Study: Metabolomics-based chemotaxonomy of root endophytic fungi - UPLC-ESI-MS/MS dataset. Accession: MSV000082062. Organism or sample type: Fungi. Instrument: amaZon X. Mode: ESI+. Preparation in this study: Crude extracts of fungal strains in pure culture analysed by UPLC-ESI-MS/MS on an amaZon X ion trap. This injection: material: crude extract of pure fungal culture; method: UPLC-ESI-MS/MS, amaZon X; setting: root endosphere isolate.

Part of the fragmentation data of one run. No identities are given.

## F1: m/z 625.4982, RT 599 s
m/z	relative abundance (%)
199.0768	19
212.9978	23
215.0286	18
227.0539	52
243.1628	49
253.0465	26
259.0667	18
271.1710	62
287.0971	73
301.1165	18
303.0798	30
307.1349	18
332.0959	26
353.0015	21
355.1386	45
357.0936	25
359.2222	26
375.0943	91
376.1302	22
391.1600	59
410.9912	18
419.1571	40
447.1263	19
462.2502	19
464.2899	30
513.2307	100
514.1352	27
523.1644	33
553.1961	84
554.2111	42
563.2429	22
590.3039	20
592.3478	20
606.7102	23
607.3693	60
608.1938	53

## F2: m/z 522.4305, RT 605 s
m/z	relative abundance (%)
184.0504	100
185.0838	5
504.3112	88
505.2947	22

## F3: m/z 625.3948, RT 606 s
m/z	relative abundance (%)
243.1800	32
271.1599	28
329.1754	27
372.7723	24
375.1919	90
381.2079	23
419.1593	53
446.2576	47
461.1811	35
462.1948	26
463.2146	64
464.1386	49
465.2441	42
505.1674	58
506.1382	54
513.1901	93
514.1952	28
523.2543	26
547.1825	51
553.2561	57
554.2794	33
564.2124	25
577.1147	22
578.1825	84
580.2201	73
588.3535	32
590.3164	35
593.2777	32
594.2305	30
605.4306	27
606.2666	82
607.1909	100
607.4363	42
608.2296	94
609.0359	22
609.3230	30

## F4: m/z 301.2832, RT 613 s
m/z	relative abundance (%)
161.0535	4
170.9672	5
173.0529	5
188.9579	7
244.1900	4
245.0577	100
246.0216	9

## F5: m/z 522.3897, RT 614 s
m/z	relative abundance (%)
184.0539	45
503.2730	4
504.3287	100
505.2973	40
506.1571	5

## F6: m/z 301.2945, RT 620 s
m/z	relative abundance (%)
149.0485	12
155.9286	12
157.0884	17
159.0211	13
167.0403	30
170.9231	12
175.2097	11
201.0118	10
204.2092	20
218.9737	15
222.0825	10
232.0292	9
233.2406	17
245.0226	100
273.1752	21
280.2719	8
281.0554	61
281.2866	11
281.9814	23
282.2367	20
283.0514	37
285.9667	42
290.0529	8
298.9232	44
299.2786	14

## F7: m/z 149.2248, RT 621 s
m/z	relative abundance (%)
105.0528	46
123.0868	100

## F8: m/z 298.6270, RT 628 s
m/z	relative abundance (%)
180.0206	5
210.1781	13
229.1781	15
231.0525	7
235.1156	6
242.0533	17
244.1827	22
261.1282	8
262.3030	9
263.2339	7
268.3331	22
278.7740	33
279.2054	100
279.8585	8
280.2414	22
281.1416	28
282.2068	26

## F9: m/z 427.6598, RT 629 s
m/z	relative abundance (%)
174.0791	4
257.2373	6
267.1371	14
268.0753	5
269.1213	9
283.1544	5
285.1509	7
293.0933	4
309.2809	100
310.2816	12
321.1873	4
328.0775	4
339.2318	5
350.1151	7
351.1414	5
352.0992	31
353.1850	7
365.1686	14
381.1622	5
391.2664	21
392.3347	5
408.2539	17
409.2782	89
410.2439	20
411.2159	17

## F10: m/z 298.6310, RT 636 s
m/z	relative abundance (%)
134.0592	10
163.0831	12
165.1460	20
186.1462	35
187.1156	27
262.1774	19
270.1458	7
279.2915	100

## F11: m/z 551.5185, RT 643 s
m/z	relative abundance (%)
183.0598	10
199.0479	23
215.0739	13
229.0782	4
243.0498	12
259.0485	8
271.1110	17
272.1136	4
287.1640	50
288.1536	6
289.0447	4
303.1204	10
331.1427	17
332.1761	4
425.1712	85
426.1261	17
465.2119	100
466.1996	28
479.3263	5
493.2572	4

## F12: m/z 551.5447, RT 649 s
m/z	relative abundance (%)
155.0835	6
199.0780	28
213.2070	4
214.1453	5
215.0445	8
227.1832	7
243.0811	7
271.1220	19
273.0927	4
287.1429	38
288.1281	6
299.1333	6
303.1087	13
305.1628	5
331.1400	29
336.2213	4
343.1768	5
392.0081	6
393.2201	4
425.1745	100
426.1809	35
465.2391	76
466.2154	19
467.1848	7
479.1701	4
507.1332	7
515.0900	6
532.2368	6
533.3266	6
534.2463	10
535.1534	7

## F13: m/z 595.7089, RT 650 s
m/z	relative abundance (%)
199.0859	21
215.0719	13
243.0505	23
257.1083	34
271.0930	8
271.2750	9
287.1542	16
303.1595	10
315.2018	10
331.1390	67
347.1008	17
375.2001	22
415.0434	9
432.3205	20
433.1842	10
463.1994	8
469.2313	100
470.2079	43
471.2141	9
495.0598	8
509.2081	93
510.2444	25
511.2738	13
549.2186	8
551.1325	12
555.9385	10
560.5016	8
575.6493	9
576.1395	20
576.3165	13
577.2241	21
577.5104	8
578.0844	9
578.3682	12
579.2703	11
579.5168	11

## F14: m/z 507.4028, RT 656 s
m/z	relative abundance (%)
150.0109	5
171.0120	7
196.0338	4
199.1397	8
243.0591	23
244.0448	6
245.8034	6
259.1141	8
273.0943	5
279.9584	7
282.0899	6
287.1718	12
300.2226	5
320.2609	4
338.0217	4
381.1470	100
382.0941	20
407.1988	5
421.1667	36
422.1657	7
445.1064	9
447.1518	5
464.9798	6
465.8300	4
466.0811	5
468.2686	9
470.1795	4
471.2595	4
474.3582	5
488.1822	12
488.9317	5
489.2410	16
490.3241	9
491.2501	11

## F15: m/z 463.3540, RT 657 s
m/z	relative abundance (%)
199.1264	11
244.2431	4
245.0530	4
295.2653	7
307.2441	7
337.1660	100
338.1884	29
339.0831	5
354.2516	4
363.1350	4
377.1904	12
385.1690	5
390.7457	4
400.8517	4
401.1555	5
403.2489	11
404.3025	4
407.4111	5
422.1410	5
432.2856	4
443.2609	16
444.2298	14
445.2928	11
446.2436	5
447.3415	9
447.7157	6
458.4613	5

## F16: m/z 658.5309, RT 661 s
m/z	relative abundance (%)
508.7077	4
584.3355	28
585.3357	13
639.4702	9
640.3315	100
640.7948	5
641.2982	43

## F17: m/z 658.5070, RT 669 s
m/z	relative abundance (%)
271.2167	5
315.2532	5
341.2148	4
353.1724	8
355.1442	18
356.1010	5
381.3189	4
397.1789	4
421.2646	4
459.2226	28
460.2903	7
467.2269	5
474.3656	5
553.3661	9
595.2747	5
597.2164	8
612.1812	4
613.1380	5
622.3376	7
638.3434	10
639.1744	8
639.3936	14
640.3027	29
640.7369	13
641.3328	100
641.8311	5
642.3024	26
649.8237	7
653.2654	5
656.2597	6
656.8786	5

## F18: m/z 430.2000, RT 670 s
m/z	relative abundance (%)
261.0659	6
311.2823	100
312.2987	19
319.1775	4
367.2599	5
368.2653	5
385.2355	6
393.2932	5
394.9906	5
410.2221	10
411.2606	42
412.3819	12

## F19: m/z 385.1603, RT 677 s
m/z	relative abundance (%)
131.0448	8
198.9616	15
204.9546	20
207.0596	9
222.9330	8
226.9924	16
230.9471	13
232.9955	28
237.0738	9
244.9777	100
246.0413	9
246.9499	7
254.9820	20
259.0384	39
260.0481	8
271.1046	15
273.0329	42
283.0399	10
287.0220	46
301.0540	26
308.2201	10
309.1271	43
310.0986	19
311.0337	13
315.0327	39
327.0250	11
328.1212	9
329.0685	20
343.1079	24
354.2027	9
355.6523	9
356.8686	10
365.2103	56
366.2051	17
367.1367	27
368.3408	14

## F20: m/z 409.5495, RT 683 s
m/z	relative abundance (%)
171.1367	4
185.1648	6
195.1146	11
209.1428	5
211.1694	6
213.1241	40
214.1010	5
223.2010	9
227.1840	7
237.1377	4
249.1378	8
251.2054	16
261.1616	5
263.1567	16
264.1828	4
265.1728	11
266.1219	6
267.1522	100
268.1705	18
291.1649	7
293.1536	7
295.1640	15
303.1243	4
307.2310	14
309.1933	55
310.2368	11
321.2076	38
322.2262	10
333.2721	5
391.2659	29
392.2648	7

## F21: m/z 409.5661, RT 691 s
m/z	relative abundance (%)
171.0630	9
185.0776	8
195.1340	7
199.0224	5
211.1003	9
213.1294	18
214.1025	5
223.1218	5
249.1414	9
251.1665	11
263.1807	13
265.1725	9
267.1293	100
268.1480	46
269.1542	12
283.1816	6
293.2303	6
295.1605	15
303.1502	5
307.1561	15
308.1876	6
309.2161	26
310.1801	5
321.1627	25
333.3162	7
334.1537	38
335.1521	31
336.1310	8
339.1432	9
351.2415	7
378.1806	33
379.1616	6
383.1340	6
390.2698	6
391.2603	41
392.2732	13

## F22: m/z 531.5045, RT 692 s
m/z	relative abundance (%)
237.1188	15
238.0412	6
241.0858	6
249.0269	10
292.8344	6
314.9324	6
337.1690	8
349.1276	84
350.0890	12
351.1608	15
353.1777	6
359.2482	10
389.1733	11
397.4597	6
405.0247	13
406.1893	12
407.1970	6
418.0843	6
419.1111	7
431.0918	7
453.4108	7
460.9097	8
467.2754	9
470.8016	6
485.1736	100
485.6869	8
486.1900	19
487.1917	17
496.2406	8
506.8029	8
511.3922	7
512.2313	18
513.3427	24
513.6006	9
514.2740	8
515.2028	17

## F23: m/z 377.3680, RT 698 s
m/z	relative abundance (%)
119.0776	8
133.0952	8
134.0219	6
142.0217	6
149.0275	7
151.0580	10
159.1343	9
170.1156	8
177.1139	14
184.9281	7
195.0706	100
207.0529	6
209.0148	8
225.0519	7
244.0843	7
249.1397	8
251.1418	9
252.9902	7
263.0900	8
264.9905	11
277.1296	6
278.0002	10
293.2355	8
294.2080	16
296.2411	11
307.2719	6
331.2729	10
332.3601	11
333.2939	14
334.0557	13
346.0842	8
350.3975	9
358.1382	7
359.0842	6
360.3058	10
375.2932	11

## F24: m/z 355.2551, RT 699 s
m/z	relative abundance (%)
149.1288	4
163.1285	4
245.2217	53
247.1845	7
263.2208	100
264.1791	5
265.2495	11
281.2286	10
336.2786	6
337.2459	88
338.3153	5

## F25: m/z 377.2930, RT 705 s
m/z	relative abundance (%)
126.1041	15
195.1178	10
250.2367	14
251.1635	8
290.2603	5
293.2177	4
330.3912	14
340.2865	15
348.3100	43
349.3453	10
358.3020	100
359.3493	24
360.2708	4

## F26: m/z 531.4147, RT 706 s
m/z	relative abundance (%)
155.9904	32
187.1631	23
215.2410	21
245.1470	24
252.0338	22
264.0845	25
282.2981	66
304.9286	24
307.1171	23
331.0721	33
333.1099	22
349.1962	50
364.2425	21
371.1154	26
377.3356	22
378.2720	21
387.2565	40
397.2363	30
403.1778	36
470.2384	52
473.8968	27
480.7724	36
485.3562	37
487.0981	20
488.2470	22
501.2625	37
511.3997	21
512.3091	100
512.7692	22
513.2333	77
513.7268	21
514.0868	27
514.4268	20
515.3275	90
519.3969	22
523.0229	23

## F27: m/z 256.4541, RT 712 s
m/z	relative abundance (%)
100.1295	11
102.1255	100
107.1461	8
116.1526	60
130.1582	19
135.1297	4
144.1151	21
158.1813	14
172.1552	11
173.1281	8
186.1765	22
197.1780	4
200.1891	10
214.1719	6
228.2079	4
233.9421	5

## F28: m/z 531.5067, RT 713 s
m/z	relative abundance (%)
252.0390	21
279.1937	17
291.1751	37
303.0562	21
307.2404	17
323.1609	33
345.3265	17
349.1744	28
360.1603	17
374.1573	17
398.3337	17
413.1546	23
421.2752	34
431.4404	25
441.3134	19
445.1785	21
451.2988	24
457.1847	18
472.1519	27
473.5400	29
476.1905	18
486.1721	22
487.2485	26
487.9737	24
494.2320	17
497.3864	19
509.5527	35
512.3624	84
513.2815	100
513.5643	44
514.3536	91
515.0721	19
515.4649	31
520.6680	22
522.1504	24
522.3677	28

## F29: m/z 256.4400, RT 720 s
m/z	relative abundance (%)
102.1423	10
116.0893	6
137.1476	5
157.1208	5
171.1429	7
185.0928	7
199.1344	4
219.1907	37
220.1807	11
237.2182	100
238.2081	11

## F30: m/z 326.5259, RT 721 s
m/z	relative abundance (%)
184.2040	8
186.2358	100
187.1810	7
308.0947	13
309.0726	7
311.1514	12

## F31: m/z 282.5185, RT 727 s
m/z	relative abundance (%)
111.1171	6
121.1453	7
135.1496	12
137.1372	6
149.1579	14
151.1821	7
163.1639	13
165.1517	5
167.1595	5
177.1756	12
181.2135	5
191.1382	9
226.2025	4
247.2289	96
248.2129	19
265.2346	100
266.2485	10

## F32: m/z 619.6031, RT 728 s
m/z	relative abundance (%)
601.1866	100
602.1576	41
603.1875	17

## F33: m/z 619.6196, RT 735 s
m/z	relative abundance (%)
485.2036	11
486.1793	5
601.2631	100
602.1591	37
603.1975	11

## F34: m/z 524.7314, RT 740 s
m/z	relative abundance (%)
313.2726	84
314.2499	11
331.1164	4
332.2696	4
357.7582	11
358.2078	8
359.2078	100
359.7055	46
360.1915	50
360.6862	16
361.2350	5
387.2008	6
479.2180	12
481.1404	5

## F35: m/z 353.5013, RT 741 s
m/z	relative abundance (%)
109.0211	8
126.1255	15
149.1136	9
191.1464	4
226.1780	11
237.1774	4
266.2115	4
283.0528	8
291.0841	4
307.1469	11
308.0218	14
309.3323	8
316.2794	23
317.3166	8
319.1670	7
320.0218	7
324.2853	68
325.3219	15
334.3083	100
335.2881	44
336.2410	15

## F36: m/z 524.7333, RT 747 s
m/z	relative abundance (%)
239.1702	5
313.2867	77
314.3098	14
331.2446	8
357.7492	7
358.2534	6
359.2296	100
359.7596	37
360.2091	39
360.7005	22
361.2357	7
387.1218	6
479.2279	14
481.1450	5

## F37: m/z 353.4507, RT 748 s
m/z	relative abundance (%)
108.1255	6
127.1682	5
226.2405	22
306.3104	12
308.2979	11
316.2952	18
317.3120	8
324.3613	41
325.2700	7
334.3176	100
335.2704	21

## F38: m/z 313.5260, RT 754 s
m/z	relative abundance (%)
103.0789	11
105.1156	5
109.1137	55
123.1327	16
125.1355	6
136.8816	6
152.0222	9
172.1826	7
177.2099	6
179.2093	5
197.0535	5
201.1396	13
204.1503	7
219.7720	10
239.1702	47
252.0695	5
257.2502	100
258.2330	7
267.0475	9
284.0534	8
285.0539	5
286.2534	7
287.2646	9
294.0695	5
294.9593	6
295.1755	10
296.3295	32
297.1484	7

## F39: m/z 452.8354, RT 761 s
m/z	relative abundance (%)
172.2073	5
184.2176	6
310.3486	14
312.3752	100
313.3791	19

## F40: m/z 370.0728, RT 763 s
m/z	relative abundance (%)
124.1128	14
142.0696	12
166.1783	10
177.1469	12
179.1738	11
193.2354	18
226.1284	14
228.1552	18
242.2490	20
242.8342	15
246.0841	11
299.0099	16
312.2939	37
320.3825	11
323.2360	16
324.3953	18
325.2998	11
326.2093	13
327.1651	45
327.6799	11
328.1388	14
329.7720	13
345.3372	11
346.0041	36
348.1622	38
350.4352	64
351.1921	16
354.3657	19
355.0527	86
356.0782	17
358.8531	12
366.9920	11
368.2777	100
